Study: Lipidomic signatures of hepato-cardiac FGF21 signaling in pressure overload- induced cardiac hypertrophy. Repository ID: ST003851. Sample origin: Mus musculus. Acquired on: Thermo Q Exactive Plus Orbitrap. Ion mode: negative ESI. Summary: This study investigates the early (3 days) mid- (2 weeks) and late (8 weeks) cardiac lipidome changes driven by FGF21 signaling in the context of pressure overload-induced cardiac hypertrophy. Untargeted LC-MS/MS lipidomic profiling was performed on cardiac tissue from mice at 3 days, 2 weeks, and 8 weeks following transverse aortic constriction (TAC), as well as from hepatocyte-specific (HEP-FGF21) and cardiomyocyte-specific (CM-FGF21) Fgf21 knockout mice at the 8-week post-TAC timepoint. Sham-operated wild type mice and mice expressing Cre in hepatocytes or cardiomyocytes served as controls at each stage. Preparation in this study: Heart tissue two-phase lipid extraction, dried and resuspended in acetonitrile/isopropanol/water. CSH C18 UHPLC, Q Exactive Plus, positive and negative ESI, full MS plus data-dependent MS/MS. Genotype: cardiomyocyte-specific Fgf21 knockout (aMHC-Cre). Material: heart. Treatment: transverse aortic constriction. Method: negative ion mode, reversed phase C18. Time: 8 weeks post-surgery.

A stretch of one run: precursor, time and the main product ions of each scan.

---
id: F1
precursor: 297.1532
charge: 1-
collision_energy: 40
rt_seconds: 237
mz_array: [68.9942,79.9556,99.9242,112.9841,139.1645,156.8937,183.0113,184.0198,187.0006,188.9966,190.9921,197.0271,199.8499,212.0533,216.0099,228.9893,256.9846,276.9900,297.1530]
intensity_array: [14,20,14,11,11,16,513,22,13,20,11,43,15,11,30,31,35,24,1000]

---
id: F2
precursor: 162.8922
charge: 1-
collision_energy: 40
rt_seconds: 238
mz_array: [68.9941,70.0112,91.0174,92.9942,101.9224,116.9199,118.9917,119.0489,142.9918,145.8897,162.8926]
intensity_array: [8,5,6,50,5,34,14,9,30,63,1000]

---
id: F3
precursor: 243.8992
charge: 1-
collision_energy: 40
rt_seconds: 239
mz_array: [61.9868,99.9243,100.9244,115.9195,151.9125,159.8929,197.9058,200.8506,243.8996]
intensity_array: [1000,47,31,21,21,251,218,91,189]

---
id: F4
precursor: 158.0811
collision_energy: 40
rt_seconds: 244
mz_array: [58.0283,98.0596,99.9242,100.9320,114.0910,115.9194,116.0704,116.9271,140.0705,141.8895,142.8899,158.0812]
intensity_array: [211,34,36,20,71,1000,290,35,56,54,27,99]

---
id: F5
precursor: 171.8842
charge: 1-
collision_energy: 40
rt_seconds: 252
mz_array: [58.0284,61.9868,112.0753,125.8912,128.1070,130.0861,154.0868,155.8842,171.8829]
intensity_array: [241,704,115,1000,167,554,125,20,43]

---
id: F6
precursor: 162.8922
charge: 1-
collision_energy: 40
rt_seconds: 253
mz_array: [91.0173,92.9943,94.9927,114.9993,116.9194,118.9230,118.9912,142.9916,145.8897,162.8926]
intensity_array: [7,62,5,6,33,8,11,32,60,1000]

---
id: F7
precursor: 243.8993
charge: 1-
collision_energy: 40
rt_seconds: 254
mz_array: [61.9868,99.9244,100.9245,115.9195,151.9128,159.8929,197.9059,200.8507,243.8997]
intensity_array: [1000,54,31,26,22,260,211,88,195]

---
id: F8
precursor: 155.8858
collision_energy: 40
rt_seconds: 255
mz_array: [58.0283,70.9553,75.9474,84.0439,85.0280,112.0395,139.8909,155.8860]
intensity_array: [34,11,9,43,18,10,83,1000]

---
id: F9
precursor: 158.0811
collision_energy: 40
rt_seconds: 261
mz_array: [58.0283,98.0596,99.9242,112.0757,114.0912,115.9194,116.0704,116.9269,140.0705,141.8893,142.8899,158.0812]
intensity_array: [263,59,24,23,92,1000,327,50,66,34,29,134]

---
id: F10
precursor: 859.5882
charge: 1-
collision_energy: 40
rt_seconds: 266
mz_array: [71.9908,115.9194,116.9266,132.9223,158.9746,236.8540,715.3203]
intensity_array: [22,1000,20,20,194,20,24]

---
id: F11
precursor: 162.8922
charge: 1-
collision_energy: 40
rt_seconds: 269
mz_array: [59.9400,68.9942,92.9943,94.9926,107.1242,116.9195,118.9912,142.9914,145.8895,162.8926]
intensity_array: [5,7,82,8,5,32,18,37,60,1000]

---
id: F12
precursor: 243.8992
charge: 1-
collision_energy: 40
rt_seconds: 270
mz_array: [61.9868,99.9244,100.9245,115.9194,151.9126,159.8929,197.9059,200.8506,243.8997]
intensity_array: [1000,58,37,27,23,280,201,88,186]

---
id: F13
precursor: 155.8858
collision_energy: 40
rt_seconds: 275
mz_array: [58.0283,84.0438,85.0279,139.8909,155.8860]
intensity_array: [30,49,15,83,1000]

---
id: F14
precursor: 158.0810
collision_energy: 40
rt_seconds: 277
mz_array: [58.0283,98.0598,99.9244,114.0911,115.9194,116.0704,116.9273,140.0707,141.8893,158.0813]
intensity_array: [240,52,27,79,1000,280,41,61,36,100]

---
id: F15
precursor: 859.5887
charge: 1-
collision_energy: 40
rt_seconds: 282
mz_array: [99.9243,115.9194,116.9272,158.9745]
intensity_array: [26,1000,28,272]

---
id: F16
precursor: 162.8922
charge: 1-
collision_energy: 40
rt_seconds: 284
mz_array: [61.9867,68.9943,69.0909,76.0092,92.9943,94.9927,116.9196,118.9915,119.0489,142.9916,145.8897,162.8926]
intensity_array: [5,6,14,6,79,5,29,19,8,32,72,1000]

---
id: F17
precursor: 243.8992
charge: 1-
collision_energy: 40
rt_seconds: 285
mz_array: [61.9868,99.9244,100.9245,115.9195,119.9225,151.9125,158.8918,159.8929,197.9059,200.8506,243.8998]
intensity_array: [1000,54,36,36,21,24,20,286,179,86,171]

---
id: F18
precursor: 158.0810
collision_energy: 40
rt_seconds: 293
mz_array: [58.0283,98.0596,99.9242,114.0911,115.9194,116.0704,116.9271,140.0705,141.8892,158.0812]
intensity_array: [242,41,35,75,1000,302,43,64,44,122]

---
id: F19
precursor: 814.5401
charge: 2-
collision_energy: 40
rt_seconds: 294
mz_array: [168.0421,224.0692,229.1948,279.2329,283.2431,327.2333,486.2986,504.3090,814.5414]
intensity_array: [103,63,46,1000,318,955,27,149,826]

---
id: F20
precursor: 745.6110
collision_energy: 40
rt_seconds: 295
mz_array: [64.0064,78.9575,168.0433,382.2786,474.4467,584.8738,637.2429,682.5268,685.5330,699.6046]
intensity_array: [109,1000,185,122,143,121,138,125,339,123]

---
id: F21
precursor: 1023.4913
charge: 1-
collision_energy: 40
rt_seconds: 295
mz_array: [72.9513,75.9768,89.9242,90.9221,90.9321,91.9300,93.9455,107.9251,109.9404,113.0655,146.9218,147.9198,149.9357,192.9277,193.9257,250.9949,655.2454]
intensity_array: [78,79,196,328,1000,925,247,80,171,76,173,171,955,187,404,85,87]

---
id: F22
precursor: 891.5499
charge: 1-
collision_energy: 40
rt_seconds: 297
mz_array: [61.9868,155.1913,235.9602,271.7883,738.4795,802.6552]
intensity_array: [1000,23,20,21,26,25]

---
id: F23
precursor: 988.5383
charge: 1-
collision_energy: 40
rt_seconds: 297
mz_array: [99.9243,115.9194,116.9276,158.9743]
intensity_array: [35,1000,24,249]

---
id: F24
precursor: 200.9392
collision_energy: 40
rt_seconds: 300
mz_array: [94.9925,99.9243,130.0502,132.9894,142.8979,158.8921,159.8929,160.9846,161.0012,180.9911,181.0075,200.9393]
intensity_array: [20,135,37,40,27,1000,38,38,24,75,25,142]

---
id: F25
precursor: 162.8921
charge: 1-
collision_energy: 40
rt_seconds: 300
mz_array: [68.9942,70.0201,92.9943,118.9914,119.0489,142.9917,145.8896,162.8926]
intensity_array: [10,6,89,11,8,37,59,1000]

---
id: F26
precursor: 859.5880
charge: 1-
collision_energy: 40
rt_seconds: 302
mz_array: [99.9244,115.9194,158.9744]
intensity_array: [35,1000,301]

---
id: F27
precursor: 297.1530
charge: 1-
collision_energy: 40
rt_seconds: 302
mz_array: [62.9624,79.9556,140.9943,170.0036,183.0114,184.0186,197.0268,216.0100,228.9892,256.9836,257.0063,276.9874,297.1528]
intensity_array: [51,25,19,16,562,13,70,19,28,27,15,17,1000]

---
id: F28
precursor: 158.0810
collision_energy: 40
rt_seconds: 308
mz_array: [58.0283,98.0597,99.9244,114.0910,115.9194,116.0704,116.9270,140.0705,141.8892,158.0813]
intensity_array: [245,55,30,80,1000,323,39,72,44,130]

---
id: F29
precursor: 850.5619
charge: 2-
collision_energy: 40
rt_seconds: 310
mz_array: [168.0421,224.0685,253.2180,255.2325,279.2331,303.2319,327.2290,329.2483,478.2953,619.0535,742.0101,790.5403]
intensity_array: [37,25,240,28,357,178,27,269,24,26,22,1000]

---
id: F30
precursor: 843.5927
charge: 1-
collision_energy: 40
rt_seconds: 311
mz_array: [115.9194,158.9746,351.2556,476.3673]
intensity_array: [1000,259,24,25]

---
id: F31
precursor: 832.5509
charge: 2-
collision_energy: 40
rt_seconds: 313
mz_array: [147.1856,152.9946,237.2210,281.2478,283.2425,299.0514,306.3474,327.2321,327.6165,462.3013,597.1689,745.4815,772.5293,909.7203]
intensity_array: [69,132,77,234,121,73,69,639,85,147,74,209,1000,83]

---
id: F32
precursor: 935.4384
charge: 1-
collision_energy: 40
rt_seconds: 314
mz_array: [69.9390,78.9574,88.9356,140.0106,196.0377,214.0476,252.9574,270.9670,279.2348,288.9775,476.2807,495.3258,535.2126,535.5403,579.2034,580.2496,627.1998,763.9773,843.4238]
intensity_array: [45,1000,53,71,203,53,87,204,160,65,58,50,204,58,357,61,87,61,254]

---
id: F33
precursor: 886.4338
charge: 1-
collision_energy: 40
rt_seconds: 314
mz_array: [78.9575,99.9244,114.9476,115.9195,141.9592,152.9947,178.8832,179.8913,180.8989,196.0373,196.8941,204.9216,279.2326,327.2369,415.2274,542.1974,696.8624,754.3463,784.4907,826.3875,868.4223,886.4322]
intensity_array: [1000,345,113,182,117,171,74,360,103,78,455,57,258,49,52,224,49,48,54,168,162,357]

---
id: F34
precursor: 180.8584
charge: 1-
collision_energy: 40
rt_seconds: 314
mz_array: [60.0628,68.0920,68.9943,79.9558,92.9925,96.9354,132.9899,136.9825,140.9946,145.0839,160.9842,161.0009,163.8868,164.8947,180.8583]
intensity_array: [7,6,12,15,13,8,10,21,14,8,11,13,42,31,1000]

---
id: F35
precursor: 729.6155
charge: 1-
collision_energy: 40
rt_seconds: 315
mz_array: [54.8961,89.0128,309.2545,337.7885]
intensity_array: [762,746,1000,787]

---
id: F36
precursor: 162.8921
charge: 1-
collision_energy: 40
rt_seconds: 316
mz_array: [52.0518,59.9039,68.9942,91.0172,92.9942,116.9197,118.9235,118.9912,119.0124,121.0779,142.9918,145.8896,162.8926]
intensity_array: [6,7,9,14,91,28,11,14,9,7,38,61,1000]

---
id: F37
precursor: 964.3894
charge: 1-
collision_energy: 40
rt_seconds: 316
mz_array: [78.9575,115.9195,152.9946,158.9751,161.8941,162.8925,171.8925,177.8798,187.9239,240.8617,241.8608,242.8603,267.8922,279.2322,326.9333,425.1206,473.1208,604.1588,756.4001,826.9728,932.2316,932.4026]
intensity_array: [625,595,70,116,76,432,82,64,65,61,170,649,84,129,64,63,70,166,58,72,61,1000]

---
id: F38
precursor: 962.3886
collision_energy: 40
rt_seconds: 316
mz_array: [78.9575,118.9346,122.0004,159.8929,160.8917,169.8925,239.8614,240.8590,279.2316,471.1239,602.1580,618.4805,852.5065,930.3997]
intensity_array: [669,63,61,124,332,107,209,531,109,112,97,64,75,1000]

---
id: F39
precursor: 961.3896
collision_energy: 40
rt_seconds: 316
mz_array: [69.0265,78.9574,104.9929,158.8921,159.8936,215.9194,238.8598,239.8609,264.8945,385.2354,422.1276,534.3171,583.3478,601.1603,815.4673,929.4018]
intensity_array: [55,459,52,84,307,51,99,436,93,52,74,60,70,123,59,1000]

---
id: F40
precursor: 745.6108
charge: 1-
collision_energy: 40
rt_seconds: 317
mz_array: [78.9575,139.8489,253.2177,281.2477]
intensity_array: [270,105,332,1000]

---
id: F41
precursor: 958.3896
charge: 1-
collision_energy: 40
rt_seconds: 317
mz_array: [78.9576,110.1100,150.1978,156.8830,156.8933,165.8938,236.8610,276.7979,549.7120,598.1622,714.4627,844.5521,926.4028]
intensity_array: [396,73,78,70,422,88,559,83,76,194,92,89,1000]

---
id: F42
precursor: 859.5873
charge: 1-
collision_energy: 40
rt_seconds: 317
mz_array: [78.9577,115.9194,158.9745,233.9846,281.2525,752.8068]
intensity_array: [41,1000,262,26,24,26]

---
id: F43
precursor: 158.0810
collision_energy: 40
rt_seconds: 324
mz_array: [58.0283,98.0599,99.9244,112.0754,114.0912,115.9194,116.0704,116.9270,140.0704,141.8892,158.0811]
intensity_array: [221,53,41,23,83,1000,292,41,63,44,116]

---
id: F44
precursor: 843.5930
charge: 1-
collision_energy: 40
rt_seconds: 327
mz_array: [61.9868,115.9193,116.9273,158.9744,553.5353,578.1906,753.8856]
intensity_array: [114,1000,29,230,24,23,22]

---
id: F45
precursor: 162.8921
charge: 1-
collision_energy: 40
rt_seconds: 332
mz_array: [91.0171,92.9942,116.9197,118.9916,142.9918,145.8894,162.8926]
intensity_array: [5,87,6,16,45,60,1000]

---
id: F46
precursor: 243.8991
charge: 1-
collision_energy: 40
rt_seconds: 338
mz_array: [61.9868,99.9243,100.9245,115.9194,116.9275,151.9123,158.8925,159.8929,197.9058,199.8511,200.8505,243.8994]
intensity_array: [1000,126,69,123,21,23,35,584,201,25,173,190]

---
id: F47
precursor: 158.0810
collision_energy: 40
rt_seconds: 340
mz_array: [58.0283,98.0595,99.9242,114.0911,115.9194,116.0703,116.9272,140.0705,141.8891,158.0814]
intensity_array: [239,41,28,69,1000,297,47,60,48,119]

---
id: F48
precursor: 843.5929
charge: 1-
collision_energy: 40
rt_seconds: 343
mz_array: [61.9868,115.9193,116.9272,158.9744,240.7593,295.9012,384.1925,602.5384,743.4437]
intensity_array: [89,1000,30,212,22,23,21,23,22]

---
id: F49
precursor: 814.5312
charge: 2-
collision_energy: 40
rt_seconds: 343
mz_array: [131.3679,220.3508,224.6639,279.2295,305.2472,306.2513,327.2334,328.2356,329.2407,375.1903,448.3315,498.2448,504.3001,508.8200,814.5301,1004.8387,1283.3539]
intensity_array: [122,125,107,116,249,357,386,471,229,116,169,130,165,138,1000,148,158]

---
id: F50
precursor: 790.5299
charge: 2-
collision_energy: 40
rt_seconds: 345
mz_array: [140.0102,168.0424,196.0371,224.0685,241.2175,242.2209,255.2328,279.2330,280.2364,281.2387,283.2426,327.2324,329.2491,330.2527,331.2563,477.2787,480.3098,730.5334,740.5353,790.5353,1102.9078,1492.8368]
intensity_array: [71,25,34,29,76,78,299,410,369,153,95,270,265,398,182,28,61,289,26,1000,23,24]

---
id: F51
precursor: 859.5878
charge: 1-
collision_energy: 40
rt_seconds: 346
mz_array: [99.9242,115.9194,116.9275,158.9745]
intensity_array: [21,1000,34,240]

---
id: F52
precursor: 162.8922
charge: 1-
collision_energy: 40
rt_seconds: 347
mz_array: [68.9941,69.9863,91.0171,92.9943,114.9996,118.9911,119.0491,142.9917,145.8897,162.8926]
intensity_array: [8,7,7,66,5,21,8,41,54,1000]

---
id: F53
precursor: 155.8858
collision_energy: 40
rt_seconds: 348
mz_array: [57.9742,58.0282,63.9984,84.0441,96.0438,97.0281,106.9986,139.8907,153.9321,155.8860]
intensity_array: [10,40,11,34,10,13,10,83,12,1000]

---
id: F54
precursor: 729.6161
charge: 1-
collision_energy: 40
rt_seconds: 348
mz_array: [64.0495,69.9510,102.1304,221.2204,240.9791,255.2353,267.7401,279.2335]
intensity_array: [206,227,212,285,219,391,274,1000]

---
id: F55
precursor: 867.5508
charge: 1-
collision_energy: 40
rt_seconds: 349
mz_array: [61.9868,782.1854]
intensity_array: [1000,24]

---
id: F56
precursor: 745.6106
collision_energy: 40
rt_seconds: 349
mz_array: [78.9576,255.2336,279.2335,328.2368,529.5764,693.6652,699.6066]
intensity_array: [558,584,1000,219,166,169,265]

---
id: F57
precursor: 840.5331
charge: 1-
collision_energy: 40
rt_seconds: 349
mz_array: [78.9574,115.9193,255.2328,268.7079,302.1111,314.7983,327.2331,532.0505,658.8576,663.9723,790.5466]
intensity_array: [315,206,1000,143,169,154,998,191,153,147,737]

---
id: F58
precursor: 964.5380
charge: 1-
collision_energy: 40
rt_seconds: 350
mz_array: [99.9238,115.9194,116.9271,158.9745]
intensity_array: [26,1000,33,256]

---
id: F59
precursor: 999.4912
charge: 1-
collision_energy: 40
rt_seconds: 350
mz_array: [77.0663,81.9315,90.9223,90.9320,91.9298,93.9455,107.9247,109.9406,146.9229,147.9205,149.9355,192.9286,193.9259,331.8161,460.0771,491.2323]
intensity_array: [140,136,404,876,1000,240,159,211,194,169,851,204,520,135,137,172]

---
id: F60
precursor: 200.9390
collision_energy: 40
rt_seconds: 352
mz_array: [130.0500,140.9944,142.8973,152.9963,158.8921,159.8930,161.0018,180.9912,200.9399]
intensity_array: [110,20,48,20,1000,29,29,80,102]
